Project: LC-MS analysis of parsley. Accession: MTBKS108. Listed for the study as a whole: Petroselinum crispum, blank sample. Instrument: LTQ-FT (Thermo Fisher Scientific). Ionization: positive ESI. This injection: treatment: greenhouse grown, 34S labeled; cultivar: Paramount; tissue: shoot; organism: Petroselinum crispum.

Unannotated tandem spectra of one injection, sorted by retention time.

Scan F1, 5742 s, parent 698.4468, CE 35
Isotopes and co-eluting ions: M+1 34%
308.2760 46
429.2423 33
483.1472 35
501.4146 285
502.3989 999
610.6180 57
628.3839 73
637.1585 34
645.6255 165
646.4157 644
663.4612 149
664.4009 430
680.8533 138
681.5435 58

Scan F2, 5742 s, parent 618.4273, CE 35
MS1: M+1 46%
207.0659 139
209.1498 195
220.9559 188
224.8190 234
233.2020 220
237.1320 147
255.2506 223
337.2397 168
360.2141 139
383.3455 236
414.3275 181
490.5477 160
582.4183 999
600.4376 679

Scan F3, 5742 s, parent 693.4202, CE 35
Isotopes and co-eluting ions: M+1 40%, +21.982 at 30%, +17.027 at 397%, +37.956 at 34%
297.0672 440
421.4037 373
483.3775 460
531.6551 524
559.5027 636
562.5364 355
585.6302 646
611.4142 529
658.4518 925
663.5278 796
664.7346 638
676.0525 999
676.8279 503
677.6607 525

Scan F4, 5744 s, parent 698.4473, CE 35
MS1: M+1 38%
308.2751 79
427.1959 42
462.2424 57
467.4644 67
484.3093 43
501.5610 208
502.4658 999
610.2233 43
628.5408 45
646.3188 731
663.3297 37
664.4077 145
680.9659 113
681.8338 64

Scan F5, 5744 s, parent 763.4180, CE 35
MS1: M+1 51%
409.1743 499
413.1807 468
418.9849 461
519.6877 415
616.9438 359
641.7584 324
658.6936 525
696.4516 512
702.6448 360
709.7564 999
729.1519 480
741.7181 453
744.8971 646
745.5771 787

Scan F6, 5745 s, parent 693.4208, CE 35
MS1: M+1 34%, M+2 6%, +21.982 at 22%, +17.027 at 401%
280.2770 182
373.2847 304
424.3564 436
506.4730 240
532.4003 291
534.9622 214
552.9911 210
564.3651 270
606.3774 416
613.7993 287
634.6013 183
637.0923 240
656.7533 311
676.4678 999

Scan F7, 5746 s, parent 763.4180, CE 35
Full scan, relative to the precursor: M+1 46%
268.0130 498
371.1401 370
403.4800 548
434.0354 385
459.4341 344
515.4853 507
552.5828 524
571.2389 653
577.7443 456
663.7999 593
702.6528 947
705.3925 369
744.7702 663
745.5938 999

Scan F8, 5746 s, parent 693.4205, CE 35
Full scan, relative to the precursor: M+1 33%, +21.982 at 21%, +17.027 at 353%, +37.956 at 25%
217.2604 461
366.3386 654
385.2820 377
421.1116 453
424.2662 479
520.2729 416
544.3925 488
588.0910 354
594.9756 375
611.0991 442
634.5163 510
649.8386 546
662.8386 420
676.6188 999

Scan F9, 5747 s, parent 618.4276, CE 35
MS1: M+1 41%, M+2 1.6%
222.2279 219
225.2202 175
233.1414 295
287.8864 184
296.0410 209
384.3471 290
414.3159 191
415.4039 264
490.4114 182
491.4835 166
568.4063 255
583.3868 999
600.8499 229
601.4850 843

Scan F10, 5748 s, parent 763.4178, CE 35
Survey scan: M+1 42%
461.1675 999
503.3718 377
548.5082 330
561.3651 390
580.3774 409
621.3371 575
651.6009 390
703.6271 473
709.2322 396
717.4506 474
726.6020 769
740.1082 527
744.6220 686
745.4754 328

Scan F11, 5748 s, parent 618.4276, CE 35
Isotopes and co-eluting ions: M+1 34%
218.1289 191
221.1989 217
222.1537 178
274.3185 187
295.1954 201
361.3846 160
384.3823 201
411.0236 209
415.2521 381
433.1857 170
491.2528 414
565.4140 159
583.3422 999
601.4888 673

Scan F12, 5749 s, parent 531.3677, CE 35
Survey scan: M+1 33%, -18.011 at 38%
193.1961 158
214.1557 167
253.1212 155
313.3640 189
343.3212 243
361.4028 165
403.1868 167
421.3212 217
445.4548 241
447.3218 313
457.2849 476
473.4742 541
503.3525 253
513.5152 999

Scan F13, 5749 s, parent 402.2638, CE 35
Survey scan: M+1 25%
117.9885 391
133.9172 310
150.9725 266
151.9633 466
304.1924 318
310.2850 449
317.1873 507
318.9720 547
360.4257 236
366.3110 225
374.1757 353
384.3461 999
386.2132 346
386.8556 769

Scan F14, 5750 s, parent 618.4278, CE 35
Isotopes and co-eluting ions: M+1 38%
221.1671 303
225.0886 238
233.1143 183
234.1124 290
269.0636 205
300.2468 193
366.4523 168
400.3574 160
415.2321 312
491.3859 185
568.3932 205
583.4334 999
600.9085 248
601.5270 484

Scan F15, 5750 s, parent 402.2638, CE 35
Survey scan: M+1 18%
139.1810 155
154.9608 112
317.1289 183
318.1163 880
319.3229 134
342.0960 310
360.1555 196
370.7979 267
374.2505 151
384.3710 999
385.1195 154
385.7479 155
387.2224 394
393.2360 224

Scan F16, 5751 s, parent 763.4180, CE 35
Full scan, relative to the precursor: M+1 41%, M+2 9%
283.1067 556
365.0593 292
391.1261 298
404.3134 367
406.4311 340
560.5700 395
585.3269 224
592.2325 441
635.9539 230
653.2043 275
654.6531 667
717.9380 999
729.6458 250
746.5625 954

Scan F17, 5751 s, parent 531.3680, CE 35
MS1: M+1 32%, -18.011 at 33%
227.2669 78
313.1920 306
353.4381 76
369.2170 100
393.4571 97
431.4481 82
439.4305 241
443.3206 94
447.4150 132
457.5089 91
475.3041 145
477.8448 138
486.9417 75
513.3152 999

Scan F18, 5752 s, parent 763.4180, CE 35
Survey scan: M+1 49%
336.2355 391
341.2709 408
451.4389 777
453.2691 442
548.8986 984
560.6714 806
578.4152 435
579.5035 950
664.3099 381
683.6846 441
690.5143 408
704.7085 404
728.8779 999
745.7565 612

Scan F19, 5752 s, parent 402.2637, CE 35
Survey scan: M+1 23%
238.0254 98
283.1454 104
311.1339 84
315.2339 88
318.2562 999
319.8564 55
328.3050 82
340.3347 544
341.3889 90
345.4260 64
347.0152 125
355.0536 159
357.8509 89
384.3868 115

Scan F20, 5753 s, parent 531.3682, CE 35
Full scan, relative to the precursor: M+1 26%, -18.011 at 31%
213.0980 71
237.2635 68
253.2359 130
281.0380 112
307.3431 68
380.0535 105
395.3602 77
397.4529 81
443.1617 263
457.0771 127
471.2888 81
487.3056 120
503.3505 131
513.3772 999

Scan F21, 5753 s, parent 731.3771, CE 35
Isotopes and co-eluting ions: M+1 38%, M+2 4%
271.2068 102
281.0731 109
441.2097 130
481.3126 324
500.4844 110
501.6082 127
507.2807 999
547.6611 130
555.4929 115
601.5316 385
677.0276 214
695.5522 221
713.2883 108
716.7385 147

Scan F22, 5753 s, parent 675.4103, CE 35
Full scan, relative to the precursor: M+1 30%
287.1974 265
307.2738 175
415.3055 126
457.4455 142
485.5173 131
513.4009 999
527.4871 184
575.2250 161
593.4168 777
611.5546 409
621.3725 139
639.4402 198
656.7841 299
657.4355 905

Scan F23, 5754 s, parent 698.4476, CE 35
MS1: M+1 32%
307.2706 44
391.4656 17
413.3488 14
427.2714 16
483.3085 79
501.3612 999
519.2778 23
609.4592 16
627.2629 36
645.3071 393
662.7834 49
663.4170 62
679.5316 16
680.3677 15

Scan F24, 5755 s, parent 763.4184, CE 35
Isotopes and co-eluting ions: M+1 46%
290.2233 423
465.4417 380
472.8673 411
492.5695 355
502.4843 386
567.4674 347
578.2170 575
601.4028 497
632.5703 373
633.5530 668
643.4244 521
718.2971 999
746.3864 661
747.1568 839

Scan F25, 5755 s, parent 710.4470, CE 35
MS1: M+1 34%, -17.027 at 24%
233.2782 193
285.3108 152
373.2716 190
430.2132 131
483.1698 150
501.3934 169
508.5392 167
544.5881 179
599.6828 252
600.6586 999
634.5501 148
687.0495 140
694.4262 635
695.6810 147

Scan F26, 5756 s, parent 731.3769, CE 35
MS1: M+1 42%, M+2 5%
437.0248 199
443.0336 148
481.1772 337
507.1920 999
533.2369 248
600.5535 169
621.4243 144
629.7794 151
654.1805 188
670.6795 228
671.9244 147
677.5682 269
694.4608 209
712.6578 245

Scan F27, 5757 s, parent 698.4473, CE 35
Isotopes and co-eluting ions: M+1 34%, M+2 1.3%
307.3257 31
391.0057 11
409.4719 16
483.3777 69
501.4507 999
519.3086 30
564.0547 12
609.5306 39
624.2936 16
627.5380 39
644.7886 19
645.4517 424
662.6462 41
663.3608 81

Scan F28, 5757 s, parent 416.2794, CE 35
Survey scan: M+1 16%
163.0761 72
187.1821 64
209.1974 61
256.3149 59
270.3161 66
311.0391 114
321.3434 69
353.2590 659
371.1410 999
381.0715 66
398.2652 291
399.3103 352
400.3522 60
401.2654 68

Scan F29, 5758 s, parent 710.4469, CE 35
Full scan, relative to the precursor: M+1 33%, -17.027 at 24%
291.1519 198
313.3382 188
316.6755 302
331.9883 260
376.2346 176
501.5318 380
513.4921 144
542.6844 150
599.4639 297
600.5797 999
629.1725 184
665.8871 321
693.9330 363
694.5957 427

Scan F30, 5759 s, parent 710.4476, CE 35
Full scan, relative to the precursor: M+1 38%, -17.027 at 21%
337.1915 151
341.4236 147
382.3619 141
407.3740 131
495.4411 288
599.6819 187
649.7896 200
665.8765 128
668.1062 143
675.2533 502
679.6618 157
691.6326 336
692.4658 999
693.5388 138

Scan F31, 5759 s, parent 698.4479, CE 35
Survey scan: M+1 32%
269.0766 36
307.2166 20
409.3859 42
413.3105 17
465.3777 25
483.4639 68
499.6934 17
501.4507 999
587.0889 28
609.6364 30
627.3219 38
645.3759 538
663.2971 121
680.3681 45

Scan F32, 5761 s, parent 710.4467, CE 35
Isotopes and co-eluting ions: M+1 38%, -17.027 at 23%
364.3083 271
421.2995 288
495.3318 196
597.6642 456
598.4947 314
627.5918 203
649.6376 187
665.3868 456
666.3696 190
675.3076 216
677.9965 314
685.5296 184
691.3782 999
692.5496 633

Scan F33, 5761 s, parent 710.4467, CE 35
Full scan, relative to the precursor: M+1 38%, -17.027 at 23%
321.3524 38
425.3547 53
427.4521 93
435.2455 50
493.2166 64
511.4151 71
528.3041 104
567.2556 68
599.4095 999
637.2975 48
643.4439 40
667.0306 69
693.3821 76
694.1451 41

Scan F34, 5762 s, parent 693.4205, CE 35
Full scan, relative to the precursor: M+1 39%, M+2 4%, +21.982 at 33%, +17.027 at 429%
341.2644 628
353.2347 362
414.3315 371
469.1866 359
519.3085 541
520.4872 834
521.4077 971
595.3566 361
633.5698 999
657.1428 337
659.0596 362
663.9514 383
674.9012 558
675.8499 383

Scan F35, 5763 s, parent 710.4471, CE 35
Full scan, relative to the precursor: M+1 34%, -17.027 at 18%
353.1640 248
439.5311 186
448.6926 230
495.7166 206
546.6679 227
547.3529 297
552.5095 229
597.6170 258
598.5367 196
604.5172 198
649.9938 194
679.5516 605
692.0952 662
692.8671 999

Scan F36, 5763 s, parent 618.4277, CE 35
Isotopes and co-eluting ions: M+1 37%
221.1960 173
225.1693 115
233.0565 208
255.1509 200
273.2862 166
287.1925 153
365.2053 118
383.3058 186
414.3790 224
490.3565 327
564.4755 128
567.4044 182
582.2910 999
600.2894 776

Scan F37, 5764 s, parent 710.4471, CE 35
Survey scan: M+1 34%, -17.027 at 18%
363.2268 48
425.3641 59
527.5027 102
548.8156 69
578.2844 49
581.2969 82
599.5261 999
603.5524 79
612.3765 71
629.0392 57
644.8611 62
681.3425 51
692.8983 103
694.1059 51

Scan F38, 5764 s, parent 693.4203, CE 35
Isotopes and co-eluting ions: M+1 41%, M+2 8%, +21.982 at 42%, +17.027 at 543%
374.9269 173
391.2786 202
414.1542 342
433.5321 342
449.3054 270
463.2700 189
519.9332 627
577.4870 172
621.6870 200
632.5347 166
633.4947 178
657.4862 343
674.7336 193
675.4984 999

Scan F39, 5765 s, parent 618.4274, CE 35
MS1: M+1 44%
209.1574 150
221.2081 253
225.1265 201
233.1017 278
247.2199 151
255.2769 210
263.2089 142
383.1675 195
414.3046 136
490.3058 233
564.4158 136
582.3431 999
599.6606 195
600.4803 562

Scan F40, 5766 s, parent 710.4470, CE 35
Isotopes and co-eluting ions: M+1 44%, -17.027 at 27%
511.0718 70
514.5924 60
528.4269 116
543.3702 60
561.4338 67
569.4400 82
599.0759 106
599.6838 999
609.0966 60
623.2636 59
665.3444 63
677.1602 60
692.4722 143
693.4464 165

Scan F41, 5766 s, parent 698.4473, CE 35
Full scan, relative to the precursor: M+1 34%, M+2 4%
366.8691 38
448.7281 31
488.8373 35
501.4055 168
502.5361 999
511.2977 32
564.4062 32
625.3066 40
639.5699 35
646.4805 663
663.8740 145
664.5269 66
681.0173 210
682.0147 75

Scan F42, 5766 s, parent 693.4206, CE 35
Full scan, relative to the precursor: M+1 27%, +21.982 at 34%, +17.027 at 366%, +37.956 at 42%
341.2569 267
409.2093 263
411.4244 249
432.9742 318
444.9822 431
505.4222 252
513.4682 247
519.7094 499
520.4861 442
619.4587 410
631.4669 901
633.0300 585
674.5070 999
675.4716 773

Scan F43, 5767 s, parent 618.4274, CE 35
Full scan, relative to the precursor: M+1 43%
209.1759 104
221.0919 177
236.7271 100
263.0850 107
270.2299 96
301.2769 93
322.2915 111
383.3145 260
399.2540 137
490.3511 338
567.4413 177
582.3677 999
600.2750 709
600.9649 127

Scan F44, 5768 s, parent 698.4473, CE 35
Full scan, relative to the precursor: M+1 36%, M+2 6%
249.0655 49
297.0061 54
368.3417 57
393.1639 45
484.5483 121
501.3399 298
502.4540 999
595.5742 45
618.6604 120
646.3922 849
653.1213 49
663.6612 141
664.4871 250
681.4289 121

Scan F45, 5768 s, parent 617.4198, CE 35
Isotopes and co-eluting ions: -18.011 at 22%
183.1612 52
207.0661 47
225.1301 93
311.2713 49
363.3796 48
373.0639 49
431.2303 94
525.3348 52
555.5934 50
557.3849 51
559.5289 100
571.3641 107
581.4106 165
599.4203 999

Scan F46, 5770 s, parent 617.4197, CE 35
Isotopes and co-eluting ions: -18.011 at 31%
287.3236 62
305.1118 79
317.2991 57
364.2764 81
377.3337 66
427.2421 89
431.4380 153
443.4080 58
499.4686 124
525.5385 100
555.2326 81
559.4512 156
581.5598 161
599.4613 999

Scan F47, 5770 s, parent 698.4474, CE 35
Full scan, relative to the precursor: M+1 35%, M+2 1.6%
480.9794 91
501.3802 371
502.4820 999
520.4711 77
563.2038 83
569.3843 68
600.5025 70
625.3770 88
628.4031 81
638.9965 76
646.3695 944
664.3688 178
681.1638 651
682.1373 86

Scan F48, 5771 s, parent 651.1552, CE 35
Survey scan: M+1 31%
271.1251 999
313.2493 11
337.1608 11
403.0226 32
433.1614 38
457.3964 12
475.1344 21
519.0954 628
565.0415 54
632.7869 14
633.5869 19

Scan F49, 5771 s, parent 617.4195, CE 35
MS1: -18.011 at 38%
223.0872 61
225.2147 69
263.3248 83
351.2141 58
365.3314 74
431.2103 156
445.2402 76
483.5475 76
497.2613 58
504.2717 67
559.5253 138
581.4147 116
586.1631 72
599.4064 999

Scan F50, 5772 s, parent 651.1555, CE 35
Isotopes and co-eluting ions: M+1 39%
270.9825 999
327.0063 10
403.0451 13
433.1346 53
475.2463 34
501.0620 13
519.1853 590
565.0630 42
632.5536 18
633.2411 20

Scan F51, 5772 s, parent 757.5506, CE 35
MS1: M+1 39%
345.0791 352
380.0176 413
477.1332 360
497.4324 772
509.4234 333
595.3487 422
616.2894 400
627.0936 999
696.7293 417
700.1901 355
704.4072 321
721.2812 371
739.2913 793
748.3781 411

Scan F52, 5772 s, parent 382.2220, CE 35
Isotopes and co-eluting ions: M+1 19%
135.0753 109
138.0104 97
151.0290 110
158.0946 77
222.1341 83
246.8730 83
265.7362 105
273.0905 106
298.0634 145
301.2209 142
310.0699 104
339.3963 216
364.2781 999
365.1466 230

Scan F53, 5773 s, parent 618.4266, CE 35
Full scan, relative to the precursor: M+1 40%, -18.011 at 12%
209.1320 203
220.9851 134
245.0929 115
255.2137 121
256.3199 159
283.3183 135
300.3358 120
383.7556 213
477.5065 156
491.7390 174
545.2785 175
573.0805 147
583.3905 876
601.3239 999

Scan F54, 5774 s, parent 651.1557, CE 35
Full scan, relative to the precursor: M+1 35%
271.0467 999
313.1804 18
403.0634 33
432.9735 67
457.0768 10
475.1139 15
500.9781 14
519.1479 641
564.9944 53
632.5754 27
633.2159 21

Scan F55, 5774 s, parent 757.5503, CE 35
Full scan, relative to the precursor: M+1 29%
318.1467 260
411.3275 262
417.2542 266
428.3270 380
491.5120 333
500.5359 377
561.3468 306
621.3116 326
632.4260 505
658.2604 259
672.0056 647
685.9584 310
697.4810 415
739.3015 999

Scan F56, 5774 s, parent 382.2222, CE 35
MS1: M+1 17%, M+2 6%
132.9562 97
147.0423 256
151.8594 93
189.1268 96
209.8901 90
212.2444 87
248.2488 99
283.1597 127
292.9030 115
320.3279 140
335.9871 157
339.2314 175
364.1326 999
365.0460 166

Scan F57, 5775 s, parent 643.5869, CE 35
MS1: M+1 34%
328.1743 180
335.2823 509
397.2178 221
421.1821 241
432.9527 347
469.3607 279
497.5674 343
511.4117 217
537.3461 349
569.4955 212
583.1374 248
625.3085 999
625.9247 221
626.8605 224

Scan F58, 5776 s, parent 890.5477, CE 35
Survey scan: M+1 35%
336.9380 78
425.4078 53
439.6782 101
462.2331 56
531.4833 999
564.4876 80
625.4266 76
675.2944 476
699.6818 108
722.4705 99
726.8621 79
756.5444 120
863.0269 56
872.7477 164

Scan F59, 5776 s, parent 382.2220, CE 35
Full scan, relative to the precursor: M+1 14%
137.0070 84
151.0996 173
165.1615 75
183.2344 75
207.9532 81
214.1983 353
298.1974 152
321.9682 66
324.2667 95
339.2694 369
340.0732 178
346.1325 161
364.2812 999
365.1947 269

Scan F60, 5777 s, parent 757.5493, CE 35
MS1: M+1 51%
335.2817 241
433.4755 179
485.7581 188
487.4686 201
549.1687 187
569.1638 294
589.5508 302
591.3429 207
599.5341 243
608.9907 226
616.4702 274
699.7835 428
704.3796 255
739.4728 999

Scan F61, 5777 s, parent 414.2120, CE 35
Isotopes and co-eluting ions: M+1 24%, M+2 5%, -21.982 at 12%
134.9834 486
137.1032 597
163.0480 343
170.0123 327
273.3418 254
300.2551 258
337.2763 236
354.3492 999
368.7504 297
372.3039 371
382.3040 544
395.2455 445
396.3011 923
397.2548 472

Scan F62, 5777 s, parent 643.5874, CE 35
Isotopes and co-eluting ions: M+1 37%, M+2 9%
206.9697 348
284.3167 263
311.2485 310
381.2849 548
400.6598 274
421.4146 281
440.8001 290
507.4553 290
515.2617 454
585.1422 334
607.8051 734
608.4691 392
625.5128 999
626.2483 306

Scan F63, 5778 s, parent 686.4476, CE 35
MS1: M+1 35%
229.2187 78
335.2718 100
397.3194 50
415.0762 30
471.3577 164
489.4716 999
507.3738 178
628.4724 32
633.4887 146
637.2106 37
640.1047 30
651.0978 149
654.1564 46
668.5466 29

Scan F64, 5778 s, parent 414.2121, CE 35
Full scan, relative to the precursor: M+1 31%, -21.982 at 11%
144.8952 212
167.1871 157
169.9011 267
223.2698 168
281.1349 154
285.8334 172
351.1208 167
365.3603 210
367.8431 283
377.7022 152
393.8178 200
395.2733 890
396.2168 999
404.7185 220

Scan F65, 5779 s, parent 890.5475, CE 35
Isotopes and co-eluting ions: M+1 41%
384.3118 100
455.5162 116
514.1060 74
524.4694 102
531.3784 999
571.3380 90
621.3306 120
661.5448 74
664.5938 84
675.3561 413
756.4877 162
854.9649 190
860.9342 105
872.9420 84

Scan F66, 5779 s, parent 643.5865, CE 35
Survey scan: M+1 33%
335.3816 510
336.3481 482
347.2830 497
372.0944 578
437.0908 400
451.3672 392
455.4304 393
489.3174 404
555.3490 653
583.3626 999
585.3900 373
615.2927 380
625.4663 699
626.4697 438

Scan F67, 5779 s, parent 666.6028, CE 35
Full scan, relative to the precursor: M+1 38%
286.9745 277
295.2462 236
437.3488 226
460.6716 289
507.3041 207
534.2441 364
557.2034 274
578.5781 263
579.3420 228
599.1735 249
609.5430 219
610.7843 315
648.2960 561
649.0883 999

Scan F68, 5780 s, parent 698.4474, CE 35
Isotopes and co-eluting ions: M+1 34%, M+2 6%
307.1283 33
393.4052 15
409.3821 38
427.2740 17
483.3624 73
501.3361 999
519.1722 62
535.5280 27
609.5587 25
627.2086 30
645.3221 288
663.1032 90
679.5457 37
680.3840 41

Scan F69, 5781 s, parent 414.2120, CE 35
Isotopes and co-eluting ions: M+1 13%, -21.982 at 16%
171.0814 125
193.2367 377
222.0360 151
311.1497 323
318.2660 181
325.6561 228
351.3304 415
370.0077 335
372.3027 174
377.4292 284
383.3046 194
389.1275 289
396.4545 999
399.1617 146

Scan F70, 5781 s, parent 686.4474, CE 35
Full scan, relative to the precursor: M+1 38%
229.0692 148
335.2844 128
404.4385 38
433.3018 39
445.3417 35
456.0251 39
471.4022 86
489.4171 999
507.2469 264
613.2797 36
627.4542 48
633.2794 470
651.4583 131
668.3494 110

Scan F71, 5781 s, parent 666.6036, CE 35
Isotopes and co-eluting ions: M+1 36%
233.2403 470
271.1015 206
286.9648 217
570.6917 261
577.0203 189
589.2689 210
592.4246 287
595.6688 217
606.3249 210
622.5202 201
630.5058 260
634.5544 200
636.6938 237
649.3738 999

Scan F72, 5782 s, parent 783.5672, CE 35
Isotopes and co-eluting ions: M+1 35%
423.3982 323
431.4820 368
447.1547 411
495.3517 633
521.4319 436
579.6942 363
593.5078 345
621.3578 338
637.3930 386
639.1331 323
709.1689 475
747.1563 999
765.3256 415
774.7189 504

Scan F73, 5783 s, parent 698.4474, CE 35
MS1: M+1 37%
307.3460 38
312.8074 16
335.3246 26
409.3329 39
465.4509 21
483.4991 115
501.4596 999
519.4715 81
609.6203 33
627.4550 40
645.3798 484
663.1136 130
679.5513 50
680.4090 48

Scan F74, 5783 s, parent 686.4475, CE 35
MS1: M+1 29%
198.0594 28
229.2050 52
267.2768 28
335.4087 85
379.4577 28
417.4689 31
471.5328 161
489.4646 999
507.3290 252
633.3976 322
639.9084 50
643.9241 27
651.2363 237
667.5976 145

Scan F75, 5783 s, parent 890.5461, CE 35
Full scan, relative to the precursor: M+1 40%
338.7762 185
425.9735 229
488.5759 268
517.2542 274
531.5800 895
532.5684 999
595.0523 194
675.7702 289
691.7269 240
703.5905 229
806.1317 391
829.5887 229
838.1588 229
873.2045 615

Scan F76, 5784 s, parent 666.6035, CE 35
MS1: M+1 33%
336.1364 341
451.0101 193
531.2256 254
535.2987 448
536.3639 199
575.8912 171
579.4455 347
607.2981 214
610.5770 286
620.3898 379
622.5119 250
648.3885 999
649.2737 288
650.1741 494

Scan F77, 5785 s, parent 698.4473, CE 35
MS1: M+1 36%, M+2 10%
307.2294 29
335.3545 29
409.3241 38
483.3142 141
501.3979 999
519.2778 103
535.2903 15
627.4186 17
645.3795 359
662.6821 25
663.3259 100
679.5477 26
680.5072 52
681.4671 17

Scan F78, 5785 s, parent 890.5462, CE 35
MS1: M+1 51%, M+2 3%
277.2767 265
279.1442 215
350.6976 316
384.3033 298
531.6760 476
532.5831 999
577.2636 208
605.3459 354
613.2889 225
615.7758 273
647.5666 400
651.5477 251
676.6989 383
753.9724 210

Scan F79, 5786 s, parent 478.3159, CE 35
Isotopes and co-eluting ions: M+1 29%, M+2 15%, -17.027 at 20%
163.1806 141
185.0413 163
190.1651 111
211.1945 252
281.3113 150
302.6862 202
399.3912 165
405.4588 208
416.4066 128
432.4529 127
442.4608 234
450.5145 875
460.4632 999
461.2523 218

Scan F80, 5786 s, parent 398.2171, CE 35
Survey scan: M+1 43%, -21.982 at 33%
131.0470 138
134.8948 133
147.0933 367
149.1606 265
165.1102 145
167.0749 243
176.9697 163
188.1179 144
250.1082 201
310.6980 145
352.9309 230
379.2868 514
380.2518 999
381.4536 190

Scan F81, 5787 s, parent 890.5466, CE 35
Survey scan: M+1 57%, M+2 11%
407.4548 276
437.3201 213
441.3663 294
531.5752 241
532.6407 351
612.1389 215
676.4071 736
703.4249 238
755.4527 207
803.6006 597
845.4378 640
847.8996 306
855.2712 239
873.4113 999

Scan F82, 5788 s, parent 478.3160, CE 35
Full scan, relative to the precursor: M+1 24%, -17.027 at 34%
165.0023 481
243.2126 781
264.9799 604
270.8089 505
338.1672 394
363.1683 441
376.3542 522
418.4307 766
435.3662 551
436.7299 999
447.3816 543
450.4015 370
459.6798 715
460.5534 736

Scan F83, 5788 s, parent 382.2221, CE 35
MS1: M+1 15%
117.0320 99
142.9557 94
191.1185 120
195.8293 105
215.9722 149
280.1777 90
296.0761 184
314.1233 180
324.1980 177
328.1020 142
338.3543 198
356.4189 122
366.1886 999
367.3772 136

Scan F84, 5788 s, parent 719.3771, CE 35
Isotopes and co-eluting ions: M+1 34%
347.3845 131
403.3520 119
441.3115 256
445.1317 115
492.5121 110
519.2228 115
547.3423 121
583.6839 405
584.4566 999
585.4603 110
660.7220 122
673.3360 171
700.8130 255
701.5391 301

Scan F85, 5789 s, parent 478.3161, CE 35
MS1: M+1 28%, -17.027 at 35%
277.9222 165
282.2806 321
302.1756 139
312.8878 357
317.1466 178
352.3746 241
374.7943 144
419.7415 293
431.7375 168
449.4908 283
450.5472 458
459.4378 538
460.5500 999
471.3936 280

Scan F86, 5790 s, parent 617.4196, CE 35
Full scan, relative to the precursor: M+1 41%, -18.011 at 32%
207.2000 79
297.0272 70
363.3915 133
365.2935 75
425.9867 80
429.3996 82
432.9127 120
475.5151 76
524.8792 71
560.5492 112
575.2181 92
581.5671 88
586.6047 97
600.4131 999

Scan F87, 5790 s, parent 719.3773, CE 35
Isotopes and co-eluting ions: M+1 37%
325.1487 128
371.0009 130
375.3916 132
441.2740 286
491.5213 162
492.2228 124
505.3631 218
519.1737 140
539.4045 263
584.3447 999
585.1390 271
631.3188 136
700.6545 313
701.3642 506

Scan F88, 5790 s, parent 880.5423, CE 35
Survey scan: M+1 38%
335.2048 579
375.1788 999
494.2790 630
551.6459 727
626.2597 879
632.2972 513
642.0254 693
661.8967 557
692.4803 445
743.3378 543
753.7072 417
792.7546 861
806.4832 468
846.7604 446

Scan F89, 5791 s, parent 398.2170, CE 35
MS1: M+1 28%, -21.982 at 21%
166.2012 108
180.9404 216
271.2832 272
284.1395 142
307.3391 119
340.2251 282
351.1146 118
352.9079 162
361.9794 136
367.1953 123
369.7389 111
379.2973 261
380.3688 999
381.2201 108

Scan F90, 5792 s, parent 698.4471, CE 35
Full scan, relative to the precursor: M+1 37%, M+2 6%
325.3470 53
431.3786 69
501.3287 267
502.3725 999
511.6044 50
519.5288 59
520.2896 52
611.2320 51
619.9080 50
631.4655 49
645.7352 232
646.5572 470
664.1777 121
681.4358 200

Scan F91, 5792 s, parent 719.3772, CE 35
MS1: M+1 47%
309.1146 384
335.2368 224
429.1913 242
441.1925 667
491.1672 518
535.3094 254
539.3536 297
555.4803 222
557.6273 245
583.4393 458
584.3952 999
585.4657 470
700.6760 558
701.6102 317
